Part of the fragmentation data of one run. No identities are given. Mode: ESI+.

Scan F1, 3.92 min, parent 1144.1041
BEGIN PEAKS
954.919 ... 23
943.990 ... 60
843.308 ... 16
782.026 ... 16
773.716 ... 15
738.956 ... 18
566.866 ... 21
421.231 ... 16
323.963 ... 18
314.974 ... 16
224.097 ... 16
223.093 ... 100
213.018 ... 21
90.125 ... 25
END PEAKS

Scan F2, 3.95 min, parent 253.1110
BEGIN PEAKS
234.932 ... 11
170.046 ... 20
167.140 ... 14
155.018 ... 23
153.023 ... 100
151.014 ... 11
130.025 ... 16
128.024 ... 28
126.012 ... 15
125.106 ... 26
119.057 ... 10
112.005 ... 10
101.097 ... 10
96.927 ... 11
END PEAKS

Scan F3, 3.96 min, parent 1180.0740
BEGIN PEAKS
944.000 ... 48
862.174 ... 15
860.708 ... 13
793.147 ... 16
729.143 ... 15
497.882 ... 18
491.472 ... 20
266.163 ... 16
260.063 ... 12
259.142 ... 13
259.054 ... 100
167.127 ... 16
132.994 ... 14
129.003 ... 18
END PEAKS

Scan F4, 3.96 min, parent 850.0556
BEGIN PEAKS
809.001 ... 25
808.008 ... 100
776.493 ... 26
675.998 ... 19
675.983 ... 17
549.115 ... 19
543.960 ... 22
541.872 ... 18
418.308 ... 19
411.970 ... 19
364.012 ... 21
358.018 ... 26
245.012 ... 20
175.987 ... 35
END PEAKS

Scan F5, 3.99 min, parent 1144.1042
BEGIN PEAKS
944.006 ... 36
943.985 ... 19
943.970 ... 18
937.301 ... 19
689.696 ... 21
676.778 ... 19
636.498 ... 26
545.971 ... 18
365.133 ... 18
331.903 ... 16
227.129 ... 24
226.961 ... 18
224.084 ... 18
223.092 ... 100
END PEAKS

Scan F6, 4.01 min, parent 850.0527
BEGIN PEAKS
808.996 ... 18
808.001 ... 100
747.175 ... 13
722.798 ... 13
720.585 ... 13
503.989 ... 13
451.944 ... 14
414.826 ... 15
358.922 ... 15
339.933 ... 13
236.969 ... 14
226.979 ... 14
225.043 ... 15
178.122 ... 12
END PEAKS

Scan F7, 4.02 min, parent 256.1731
BEGIN PEAKS
178.117 ... 14
167.085 ... 17
165.069 ... 47
155.086 ... 34
153.067 ... 19
152.064 ... 17
133.064 ... 37
128.060 ... 11
115.058 ... 13
107.049 ... 18
106.073 ... 12
105.070 ... 100
103.055 ... 12
91.055 ... 20
END PEAKS

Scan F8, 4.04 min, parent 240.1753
BEGIN PEAKS
227.078 ... 24
197.159 ... 30
197.116 ... 100
196.113 ... 84
182.093 ... 57
170.102 ... 40
165.075 ... 34
155.082 ... 13
154.948 ... 36
130.059 ... 35
102.983 ... 10
99.080 ... 27
52.895 ... 18
END PEAKS

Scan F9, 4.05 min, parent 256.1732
BEGIN PEAKS
256.174 ... 45
183.082 ... 18
166.078 ... 30
165.071 ... 86
164.107 ... 18
155.090 ... 37
152.060 ... 41
135.079 ... 16
133.064 ... 43
117.071 ... 18
115.055 ... 18
107.054 ... 17
105.071 ... 100
91.053 ... 26
END PEAKS

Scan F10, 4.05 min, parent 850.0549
BEGIN PEAKS
808.998 ... 29
808.009 ... 100
701.938 ... 22
697.994 ... 24
675.982 ... 31
643.517 ... 26
576.068 ... 22
524.943 ... 21
523.972 ... 21
464.008 ... 21
423.506 ... 21
374.656 ... 24
307.042 ... 22
245.972 ... 23
END PEAKS

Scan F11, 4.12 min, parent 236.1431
BEGIN PEAKS
199.927 ... 20
198.974 ... 19
166.952 ... 20
156.975 ... 20
156.045 ... 20
149.960 ... 17
143.130 ... 18
142.122 ... 100
138.049 ... 20
136.052 ... 45
124.112 ... 36
119.033 ... 20
93.030 ... 20
63.999 ... 18
END PEAKS

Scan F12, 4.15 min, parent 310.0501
BEGIN PEAKS
244.124 ... 20
243.117 ... 100
242.106 ... 28
241.103 ... 26
228.093 ... 49
227.089 ... 20
209.103 ... 13
196.115 ... 14
167.084 ... 18
165.071 ... 57
145.052 ... 11
115.055 ... 29
91.052 ... 11
85.087 ... 12
END PEAKS

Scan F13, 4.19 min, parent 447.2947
BEGIN PEAKS
447.298 ... 100
445.252 ... 18
425.823 ... 26
378.216 ... 22
374.891 ... 30
284.792 ... 22
284.040 ... 27
272.073 ... 27
262.184 ... 12
254.955 ... 27
178.936 ... 23
158.086 ... 37
137.178 ... 26
135.005 ... 20
END PEAKS

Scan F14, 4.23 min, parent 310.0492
BEGIN PEAKS
244.122 ... 21
243.117 ... 100
242.104 ... 16
241.101 ... 20
229.134 ... 7
229.102 ... 11
228.093 ... 45
216.089 ... 6
215.087 ... 13
203.077 ... 6
166.078 ... 8
165.070 ... 44
141.070 ... 14
115.056 ... 17
END PEAKS

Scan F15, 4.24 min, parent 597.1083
BEGIN PEAKS
473.081 ... 26
391.011 ... 23
373.005 ... 25
326.008 ... 30
317.076 ... 30
314.212 ... 26
312.039 ... 33
311.054 ... 46
310.049 ... 100
307.042 ... 38
253.017 ... 29
242.982 ... 28
190.015 ... 26
123.042 ... 27
END PEAKS

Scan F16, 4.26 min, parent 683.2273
BEGIN PEAKS
683.227 ... 37
493.655 ... 18
476.794 ... 18
428.847 ... 16
396.837 ... 16
393.086 ... 45
391.080 ... 27
373.074 ... 26
368.079 ... 17
244.123 ... 25
243.116 ... 100
228.097 ... 19
213.207 ... 17
165.071 ... 15
END PEAKS

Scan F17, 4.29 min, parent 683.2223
BEGIN PEAKS
683.221 ... 59
393.077 ... 23
392.122 ... 18
392.082 ... 18
391.077 ... 37
373.321 ... 14
373.074 ... 68
245.211 ... 15
244.121 ... 45
243.117 ... 100
241.101 ... 23
233.110 ... 18
165.072 ... 21
115.054 ... 15
END PEAKS

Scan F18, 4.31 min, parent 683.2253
BEGIN PEAKS
683.219 ... 48
444.106 ... 12
392.085 ... 28
391.091 ... 30
384.954 ... 12
373.075 ... 23
309.145 ... 17
244.120 ... 21
243.115 ... 100
242.109 ... 18
228.092 ... 21
215.076 ... 13
165.071 ... 19
115.065 ... 13
END PEAKS

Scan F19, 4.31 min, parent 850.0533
BEGIN PEAKS
808.995 ... 25
807.994 ... 100
675.960 ... 43
655.971 ... 20
603.809 ... 18
574.984 ... 24
552.015 ... 18
543.947 ... 22
531.939 ... 23
505.049 ... 22
432.825 ... 21
299.927 ... 19
250.907 ... 19
207.036 ... 23
END PEAKS

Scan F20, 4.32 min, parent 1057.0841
BEGIN PEAKS
949.233 ... 42
943.987 ... 100
900.017 ... 59
899.288 ... 48
648.753 ... 46
585.902 ... 43
547.842 ... 56
488.952 ... 52
305.120 ... 69
237.115 ... 43
137.083 ... 48
136.083 ... 71
136.066 ... 54
81.903 ... 46
END PEAKS

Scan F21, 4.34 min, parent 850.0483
BEGIN PEAKS
808.990 ... 25
808.008 ... 100
807.555 ... 23
675.963 ... 25
515.958 ... 20
495.983 ... 20
484.789 ... 20
405.111 ... 20
374.964 ... 23
368.992 ... 25
321.957 ... 25
319.914 ... 20
299.958 ... 27
175.987 ... 20
END PEAKS

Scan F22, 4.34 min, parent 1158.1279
BEGIN PEAKS
944.994 ... 12
943.994 ... 16
898.071 ... 14
825.121 ... 14
691.840 ... 12
620.021 ... 14
524.775 ... 11
310.136 ... 11
241.074 ... 13
239.162 ... 14
238.150 ... 13
238.098 ... 11
237.110 ... 100
169.091 ... 12
END PEAKS

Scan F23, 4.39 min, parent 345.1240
BEGIN PEAKS
279.074 ... 20
277.083 ... 20
277.070 ... 33
241.103 ... 98
219.176 ... 20
215.091 ... 23
207.939 ... 20
199.033 ... 20
198.878 ... 21
198.004 ... 26
167.019 ... 20
165.070 ... 100
145.050 ... 22
86.994 ... 23
END PEAKS

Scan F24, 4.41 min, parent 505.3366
BEGIN PEAKS
505.338 ... 100
503.708 ... 14
402.144 ... 15
400.334 ... 16
390.881 ... 16
379.223 ... 10
354.018 ... 11
347.202 ... 12
336.173 ... 10
324.024 ... 11
280.875 ... 13
255.153 ... 15
225.973 ... 13
202.015 ... 15
END PEAKS

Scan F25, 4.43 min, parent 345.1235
BEGIN PEAKS
278.081 ... 15
277.080 ... 11
254.168 ... 7
242.109 ... 20
241.099 ... 34
240.092 ... 13
238.907 ... 6
230.936 ... 7
228.099 ... 10
199.035 ... 18
175.075 ... 7
165.070 ... 100
71.922 ... 8
67.954 ... 9
END PEAKS

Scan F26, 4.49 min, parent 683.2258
BEGIN PEAKS
683.220 ... 25
394.087 ... 9
393.084 ... 12
392.097 ... 9
391.086 ... 21
375.074 ... 11
374.075 ... 8
373.072 ... 27
244.119 ... 34
243.116 ... 100
228.094 ... 14
165.068 ... 22
115.055 ... 10
91.058 ... 6
END PEAKS

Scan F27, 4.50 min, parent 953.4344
BEGIN PEAKS
742.976 ... 8
721.082 ... 9
498.033 ... 8
352.130 ... 8
351.146 ... 32
336.140 ... 8
334.143 ... 36
333.198 ... 8
333.137 ... 100
332.933 ... 9
270.984 ... 8
270.820 ... 9
256.907 ... 8
59.048 ... 8
END PEAKS

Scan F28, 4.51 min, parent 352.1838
BEGIN PEAKS
244.120 ... 30
243.117 ... 100
242.106 ... 27
241.095 ... 18
229.107 ... 18
228.091 ... 43
216.084 ... 24
215.085 ... 27
195.096 ... 20
166.074 ... 19
165.072 ... 49
164.965 ... 22
118.069 ... 23
115.052 ... 40
END PEAKS

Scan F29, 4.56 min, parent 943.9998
BEGIN PEAKS
944.001 ... 100
871.109 ... 30
788.977 ... 34
768.963 ... 29
691.364 ... 33
677.908 ... 30
554.786 ... 28
520.008 ... 28
413.907 ... 34
367.140 ... 29
341.232 ... 30
282.041 ... 30
257.114 ... 28
61.037 ... 35
END PEAKS

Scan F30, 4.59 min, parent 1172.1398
BEGIN PEAKS
963.457 ... 9
944.979 ... 9
944.030 ... 10
809.672 ... 8
796.851 ... 9
609.348 ... 8
344.172 ... 9
253.156 ... 8
253.106 ... 8
252.198 ... 8
252.131 ... 17
252.078 ... 9
251.124 ... 100
163.155 ... 8
END PEAKS

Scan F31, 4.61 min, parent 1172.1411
BEGIN PEAKS
1047.399 ... 13
943.984 ... 22
829.231 ... 16
639.701 ... 14
411.251 ... 14
329.240 ... 14
321.150 ... 13
252.131 ... 35
251.123 ... 100
250.172 ... 23
228.953 ... 16
200.172 ... 14
89.920 ... 14
79.926 ... 17
END PEAKS

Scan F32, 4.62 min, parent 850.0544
BEGIN PEAKS
808.003 ... 100
807.386 ... 29
655.984 ... 22
600.122 ... 24
584.963 ... 22
566.649 ... 28
543.957 ... 22
523.932 ... 24
521.011 ... 24
512.578 ... 23
461.985 ... 26
379.026 ... 25
299.938 ... 25
254.977 ... 25
END PEAKS

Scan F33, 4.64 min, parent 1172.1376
BEGIN PEAKS
1021.906 ... 10
943.992 ... 12
863.811 ... 9
755.074 ... 9
713.848 ... 11
553.006 ... 11
499.798 ... 12
316.165 ... 13
252.125 ... 18
251.124 ... 100
250.009 ... 10
249.144 ... 11
209.212 ... 16
107.968 ... 16
END PEAKS

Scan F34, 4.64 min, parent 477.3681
BEGIN PEAKS
475.333 ... 7
363.370 ... 8
320.252 ... 7
318.907 ... 7
279.061 ... 10
266.153 ... 26
252.938 ... 11
252.135 ... 15
251.185 ... 23
251.126 ... 14
250.176 ... 100
245.978 ... 7
127.844 ... 9
90.112 ... 9
END PEAKS

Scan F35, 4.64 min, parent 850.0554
BEGIN PEAKS
809.003 ... 58
807.999 ... 100
708.254 ... 29
675.988 ... 43
635.964 ... 26
621.127 ... 29
608.101 ... 28
479.061 ... 27
462.192 ... 24
367.991 ... 30
319.988 ... 41
319.935 ... 32
251.112 ... 30
112.038 ... 24
END PEAKS

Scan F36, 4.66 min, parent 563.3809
BEGIN PEAKS
563.375 ... 100
561.741 ... 6
458.797 ... 6
395.479 ... 6
373.244 ... 5
358.060 ... 7
352.059 ... 8
330.917 ... 6
318.776 ... 6
273.157 ... 6
249.915 ... 7
249.060 ... 6
206.898 ... 5
160.031 ... 5
END PEAKS

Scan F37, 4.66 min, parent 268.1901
BEGIN PEAKS
211.140 ... 59
201.085 ... 58
197.107 ... 57
183.093 ... 98
182.094 ... 100
170.102 ... 65
170.055 ... 62
169.135 ... 66
168.072 ... 58
156.080 ... 57
144.084 ... 83
143.066 ... 99
131.084 ... 66
93.074 ... 72
END PEAKS

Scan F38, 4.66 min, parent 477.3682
BEGIN PEAKS
351.011 ... 9
311.062 ... 9
292.688 ... 9
266.152 ... 15
252.179 ... 12
251.184 ... 49
250.945 ... 10
250.177 ... 100
243.044 ... 10
228.959 ... 11
202.779 ... 9
177.066 ... 11
108.026 ... 10
57.046 ... 8
END PEAKS

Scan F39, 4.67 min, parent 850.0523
BEGIN PEAKS
829.225 ... 27
808.967 ... 32
807.990 ... 100
675.974 ... 26
594.004 ... 26
515.009 ... 28
431.952 ... 30
368.973 ... 30
356.115 ... 27
328.962 ... 27
319.935 ... 28
275.016 ... 27
225.931 ... 30
173.984 ... 27
END PEAKS

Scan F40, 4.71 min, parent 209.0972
BEGIN PEAKS
209.098 ... 40
194.089 ... 31
182.112 ... 28
179.095 ... 27
178.071 ... 30
166.082 ... 25
159.030 ... 32
147.982 ... 30
133.031 ... 37
131.046 ... 33
127.037 ... 35
105.031 ... 100
103.054 ... 25
63.943 ... 38
END PEAKS

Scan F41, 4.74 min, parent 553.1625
BEGIN PEAKS
523.740 ... 30
481.953 ... 31
336.973 ... 32
314.077 ... 32
300.072 ... 49
299.060 ... 100
288.012 ... 45
281.069 ... 31
253.920 ... 36
209.103 ... 38
184.962 ... 32
157.958 ... 36
136.117 ... 36
115.962 ... 34
END PEAKS

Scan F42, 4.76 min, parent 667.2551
BEGIN PEAKS
520.289 ... 31
424.092 ... 23
407.084 ... 21
400.043 ... 22
346.121 ... 25
345.121 ... 100
343.109 ... 24
342.112 ... 47
341.842 ... 22
250.170 ... 22
236.012 ... 23
222.910 ... 23
190.054 ... 24
185.054 ... 21
END PEAKS

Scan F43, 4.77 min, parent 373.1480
BEGIN PEAKS
273.967 ... 11
247.955 ... 12
244.121 ... 20
243.117 ... 100
229.092 ... 14
228.097 ... 35
188.053 ... 9
165.067 ... 12
164.930 ... 9
142.025 ... 9
141.070 ... 13
115.054 ... 24
109.856 ... 10
91.054 ... 10
END PEAKS

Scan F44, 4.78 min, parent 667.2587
BEGIN PEAKS
379.105 ... 9
353.678 ... 11
350.064 ... 9
346.124 ... 37
345.120 ... 100
343.253 ... 13
342.116 ... 14
289.794 ... 9
280.019 ... 9
276.073 ... 13
275.065 ... 14
252.966 ... 9
251.049 ... 9
185.060 ... 11
END PEAKS

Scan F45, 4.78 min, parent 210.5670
BEGIN PEAKS
208.019 ... 35
200.001 ... 37
195.987 ... 32
190.015 ... 40
185.990 ... 32
181.101 ... 32
160.036 ... 33
147.984 ... 59
145.999 ... 32
133.028 ... 37
132.045 ... 100
130.006 ... 35
105.963 ... 41
104.048 ... 37
END PEAKS

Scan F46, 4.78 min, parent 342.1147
BEGIN PEAKS
246.028 ... 35
224.029 ... 32
206.023 ... 34
200.003 ... 100
199.055 ... 35
197.012 ... 32
190.050 ... 48
185.068 ... 38
170.022 ... 50
161.027 ... 37
160.038 ... 53
136.111 ... 34
126.164 ... 38
91.054 ... 33
END PEAKS

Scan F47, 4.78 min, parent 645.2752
BEGIN PEAKS
342.108 ... 5
324.144 ... 19
323.139 ... 57
190.039 ... 5
189.036 ... 8
188.035 ... 100
171.028 ... 6
170.022 ... 18
162.051 ... 5
161.023 ... 6
160.039 ... 11
137.115 ... 12
136.114 ... 41
119.084 ... 9
END PEAKS

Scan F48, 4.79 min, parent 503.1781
BEGIN PEAKS
383.113 ... 26
379.091 ... 37
361.093 ... 27
361.067 ... 35
345.096 ... 23
342.111 ... 100
190.049 ... 24
188.030 ... 37
176.056 ... 25
162.053 ... 24
137.115 ... 23
132.050 ... 23
107.097 ... 25
91.057 ... 24
END PEAKS

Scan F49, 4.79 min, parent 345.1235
BEGIN PEAKS
287.158 ... 48
280.004 ... 45
261.998 ... 100
245.997 ... 41
225.979 ... 57
214.124 ... 52
200.068 ... 48
189.039 ... 42
176.053 ... 44
160.192 ... 38
159.005 ... 38
123.075 ... 47
116.999 ... 38
91.052 ... 41
END PEAKS

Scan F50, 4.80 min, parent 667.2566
BEGIN PEAKS
562.081 ... 6
362.076 ... 6
351.111 ... 9
346.206 ... 7
346.123 ... 13
345.118 ... 100
343.104 ... 7
342.115 ... 26
315.189 ... 7
262.068 ... 6
252.014 ... 9
189.040 ... 7
136.159 ... 7
126.052 ... 8
END PEAKS

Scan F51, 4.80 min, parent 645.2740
BEGIN PEAKS
325.164 ... 9
324.139 ... 27
323.138 ... 74
305.078 ... 10
199.058 ... 9
189.038 ... 10
188.034 ... 100
170.021 ... 11
161.024 ... 22
160.038 ... 21
141.844 ... 8
137.118 ... 12
136.112 ... 52
128.949 ... 8
END PEAKS

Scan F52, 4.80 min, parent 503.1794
BEGIN PEAKS
447.855 ... 38
422.863 ... 44
381.148 ... 43
379.128 ... 42
379.094 ... 67
342.109 ... 100
323.136 ... 58
307.977 ... 37
262.072 ... 38
262.009 ... 51
232.918 ... 38
214.012 ... 43
123.040 ... 39
92.055 ... 45
END PEAKS

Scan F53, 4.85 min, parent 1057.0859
BEGIN PEAKS
979.971 ... 42
945.434 ... 42
944.994 ... 45
943.995 ... 95
765.776 ... 42
675.401 ... 57
654.325 ... 35
587.845 ... 37
441.986 ... 41
422.310 ... 36
289.242 ... 46
136.074 ... 100
135.003 ... 55
114.100 ... 67
END PEAKS

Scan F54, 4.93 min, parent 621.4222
BEGIN PEAKS
621.418 ... 100
603.662 ... 2
585.363 ... 2
566.952 ... 2
513.236 ... 2
499.972 ... 2
447.304 ... 2
371.228 ... 2
306.122 ... 2
250.176 ... 2
208.114 ... 2
189.086 ... 2
159.986 ... 2
117.997 ... 2
END PEAKS

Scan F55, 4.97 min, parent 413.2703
BEGIN PEAKS
363.154 ... 37
347.073 ... 47
342.243 ... 50
284.150 ... 33
214.989 ... 73
182.102 ... 45
177.029 ... 38
160.970 ... 65
159.978 ... 34
158.976 ... 100
157.905 ... 37
132.962 ... 38
123.000 ... 35
95.086 ... 35
END PEAKS

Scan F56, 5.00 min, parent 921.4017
BEGIN PEAKS
790.998 ... 27
789.986 ... 100
678.974 ... 15
677.978 ... 48
657.973 ... 21
655.974 ... 18
565.964 ... 39
546.935 ... 18
543.958 ... 15
453.947 ... 30
319.936 ... 21
268.921 ... 17
238.955 ... 17
229.925 ... 24
END PEAKS

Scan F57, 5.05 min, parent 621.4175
BEGIN PEAKS
621.416 ... 100
619.412 ... 36
617.323 ... 19
587.546 ... 22
575.390 ... 21
560.134 ... 21
498.357 ... 29
454.128 ... 22
425.922 ... 20
355.946 ... 22
319.046 ... 19
299.231 ... 22
273.164 ... 27
182.102 ... 32
END PEAKS

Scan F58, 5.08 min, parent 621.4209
BEGIN PEAKS
621.418 ... 70
619.410 ... 100
581.560 ... 29
548.485 ... 43
502.409 ... 43
402.827 ... 47
359.820 ... 41
298.096 ... 29
296.223 ... 35
288.907 ... 42
267.047 ... 28
233.046 ... 36
169.091 ... 38
160.964 ... 30
END PEAKS

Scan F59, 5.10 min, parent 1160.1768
BEGIN PEAKS
943.984 ... 24
858.782 ... 34
832.639 ... 26
805.831 ... 26
751.709 ... 24
701.401 ... 24
668.746 ... 26
240.161 ... 26
239.162 ... 100
237.190 ... 34
237.117 ... 26
194.877 ... 25
182.973 ... 25
139.978 ... 27
END PEAKS

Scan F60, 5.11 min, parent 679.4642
BEGIN PEAKS
643.451 ... 94
585.941 ... 80
549.250 ... 76
510.012 ... 89
490.824 ... 98
459.232 ... 83
443.260 ... 83
437.184 ... 80
435.508 ... 81
368.014 ... 100
306.888 ... 83
294.161 ... 91
293.121 ... 83
158.973 ... 98
END PEAKS

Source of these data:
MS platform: maXis
Extract: methanol
Dose: 10 µM
Run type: standard
Data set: NIH Pharmacologically Active Library
Accession: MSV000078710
